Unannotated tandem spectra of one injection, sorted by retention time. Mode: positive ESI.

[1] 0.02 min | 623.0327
[331.9527,1383]
[393.9687,1930]
[413.9757,1373]
[415.9736,1537]
[455.9864,1852]
[475.9937,2042]
[477.9882,3928]
[540.0063,9999]
[558.0187,3468]
[623.0325,9828]

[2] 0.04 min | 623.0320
[331.9541,1177]
[393.9713,2264]
[413.9768,1369]
[415.9703,1329]
[455.9893,1934]
[475.9911,2123]
[477.9886,3860]
[540.0057,9868]
[558.0163,3369]
[623.0311,9999]

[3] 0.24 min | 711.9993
[158.9678,1279]
[220.9314,803]
[226.9521,9999]
[242.9252,2966]
[288.9229,2193]
[304.8973,1853]
[305.9690,986]
[362.9271,2234]
[378.8858,831]
[430.9194,1047]

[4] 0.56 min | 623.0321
[331.9529,1423]
[393.9712,2432]
[413.9724,1626]
[415.9701,1804]
[455.9871,1930]
[475.9940,2280]
[477.9890,4154]
[540.0058,9999]
[558.0171,3423]
[623.0327,9481]

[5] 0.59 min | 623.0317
[331.9526,1423]
[393.9682,2508]
[415.9731,1630]
[455.9872,1922]
[475.9933,2077]
[477.9897,3849]
[540.0083,9682]
[541.0048,1437]
[558.0161,3518]
[623.0323,9999]

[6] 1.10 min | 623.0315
[331.9540,1426]
[393.9709,2702]
[413.9764,1648]
[415.9727,1623]
[455.9853,2031]
[475.9914,2201]
[477.9906,4005]
[540.0072,9999]
[558.0184,3248]
[623.0314,8997]

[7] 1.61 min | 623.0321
[331.9522,1282]
[393.9682,1930]
[413.9735,1357]
[415.9698,1560]
[455.9857,2193]
[475.9959,2325]
[477.9878,4090]
[540.0059,9999]
[558.0182,2992]
[623.0325,9895]

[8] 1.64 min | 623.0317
[331.9534,1598]
[393.9706,2212]
[413.9780,1671]
[415.9742,1280]
[455.9848,1989]
[475.9924,2654]
[477.9885,4274]
[540.0069,9999]
[558.0169,3678]
[623.0314,9350]

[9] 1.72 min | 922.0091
[677.9926,506]
[922.0123,9999]

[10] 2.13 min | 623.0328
[331.9526,1197]
[393.9699,2188]
[413.9736,1503]
[415.9712,1339]
[455.9853,1920]
[475.9923,2050]
[477.9901,3547]
[540.0051,9902]
[558.0181,3632]
[623.0310,9999]

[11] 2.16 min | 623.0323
[393.9719,1713]
[413.9767,1391]
[415.9697,1268]
[455.9854,2350]
[475.9910,2173]
[477.9900,3964]
[540.0074,9999]
[541.0064,1346]
[558.0162,3517]
[623.0323,9326]

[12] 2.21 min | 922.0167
[239.1062,579]
[378.8284,666]
[529.9300,555]
[922.0238,9999]

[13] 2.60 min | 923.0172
[146.0736,585]
[301.0731,9999]
[302.0746,1010]
[303.0648,603]
[556.0767,425]
[706.1830,443]
[921.3298,443]
[923.0112,1515]

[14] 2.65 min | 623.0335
[393.9706,2133]
[413.9748,1455]
[415.9716,1691]
[455.9902,2023]
[475.9952,2439]
[477.9895,4027]
[540.0051,9999]
[541.0076,1419]
[558.0206,3279]
[623.0319,9501]

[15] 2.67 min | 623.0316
[331.9520,1335]
[393.9706,2471]
[413.9764,1442]
[415.9728,1471]
[455.9839,2060]
[475.9918,2008]
[477.9885,3819]
[540.0060,9999]
[558.0173,3090]
[623.0326,8662]

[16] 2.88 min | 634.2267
[148.0029,9999]
[335.2401,843]
[500.1900,750]
[500.2338,1215]
[518.2339,1262]
[520.2308,796]
[536.2292,3120]
[536.2765,1241]
[537.2246,1116]
[554.2377,1241]

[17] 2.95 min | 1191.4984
[337.2569,848]
[347.1079,662]
[462.2665,9999]
[463.2679,2209]
[464.2523,900]
[480.2458,2120]
[480.2854,3579]
[481.2678,1064]
[482.2785,1116]
[498.2538,1332]

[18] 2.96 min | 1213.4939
[462.2563,971]
[480.2855,616]
[484.2436,1357]
[520.1808,753]
[520.2662,4065]
[521.2800,1719]
[538.2669,492]
[621.9061,648]
[622.0338,9999]
[623.0349,1482]

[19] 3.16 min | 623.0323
[351.9590,1195]
[393.9716,2540]
[413.9781,1598]
[415.9728,1573]
[455.9837,2196]
[475.9929,2510]
[477.9880,4331]
[540.0066,9999]
[558.0165,3603]
[623.0334,9476]

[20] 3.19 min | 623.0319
[331.9532,1336]
[393.9695,2421]
[413.9778,1582]
[415.9705,1515]
[455.9848,1854]
[475.9951,2350]
[477.9904,4507]
[540.0063,9999]
[558.0163,3289]
[623.0314,9442]

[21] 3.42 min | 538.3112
[126.0242,1106]
[148.0054,9999]
[211.1495,827]
[250.1074,2070]
[359.2353,829]
[377.2807,1959]
[484.2452,2414]
[485.2561,843]
[502.2877,1640]
[520.2718,1477]

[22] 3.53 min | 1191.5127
[337.2546,1043]
[462.2649,9999]
[463.2679,3103]
[464.2732,775]
[480.2756,6728]
[481.2796,2250]
[498.2880,4882]
[499.2886,1634]
[578.2461,881]
[579.2491,543]

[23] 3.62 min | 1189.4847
[462.2679,5585]
[463.2654,1611]
[478.2598,2092]
[480.2796,9999]
[481.2791,2457]
[496.2699,4006]
[498.2836,3996]
[514.2889,2424]
[516.2880,1083]
[1031.5945,940]

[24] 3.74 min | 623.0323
[393.9710,2397]
[413.9770,1587]
[415.9720,1537]
[455.9861,1858]
[475.9932,2546]
[477.9887,4119]
[540.0057,9999]
[541.0076,1205]
[558.0176,3583]
[623.0312,9647]

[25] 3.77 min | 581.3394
[126.0226,1056]
[227.1351,993]
[309.2615,2314]
[310.2646,948]
[337.2529,1433]
[355.2503,1600]
[456.3193,4538]
[457.3304,1317]
[464.2763,1173]
[581.3384,9999]

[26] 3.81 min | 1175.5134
[462.2642,9462]
[463.2748,3010]
[464.2794,9999]
[465.2825,2475]
[480.2761,7138]
[481.2833,1931]
[482.2782,2308]
[482.2996,2491]
[498.2899,3010]
[516.2941,1660]

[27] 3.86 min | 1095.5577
[337.2498,3571]
[338.2473,861]
[462.2657,9677]
[463.2645,3486]
[464.2804,6464]
[465.2883,1920]
[480.2743,9999]
[481.2815,2900]
[482.2789,2190]
[498.2809,2512]

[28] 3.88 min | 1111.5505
[460.2475,5825]
[462.2620,2413]
[464.2826,6454]
[465.2878,2364]
[478.2616,9999]
[479.2637,3449]
[480.2698,2815]
[496.2737,9291]
[497.2665,2837]
[514.2739,5141]

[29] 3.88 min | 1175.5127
[462.2713,1124]
[464.2816,9999]
[465.2855,2912]
[466.2851,878]
[480.2726,1001]
[481.2834,594]
[482.2909,2624]
[483.3004,532]
[498.2857,807]
[504.2769,1173]

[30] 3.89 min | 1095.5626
[337.2559,1855]
[462.2646,9999]
[463.2664,2436]
[464.2809,7734]
[465.2905,3191]
[480.2755,5615]
[481.2857,1997]
[482.2769,1661]
[496.2628,1039]
[498.2897,2336]

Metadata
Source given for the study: animalia
Instrument: maXis
Preparation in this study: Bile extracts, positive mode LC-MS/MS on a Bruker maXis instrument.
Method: positive mode LC-MS/MS, maXis
Material: bile
Data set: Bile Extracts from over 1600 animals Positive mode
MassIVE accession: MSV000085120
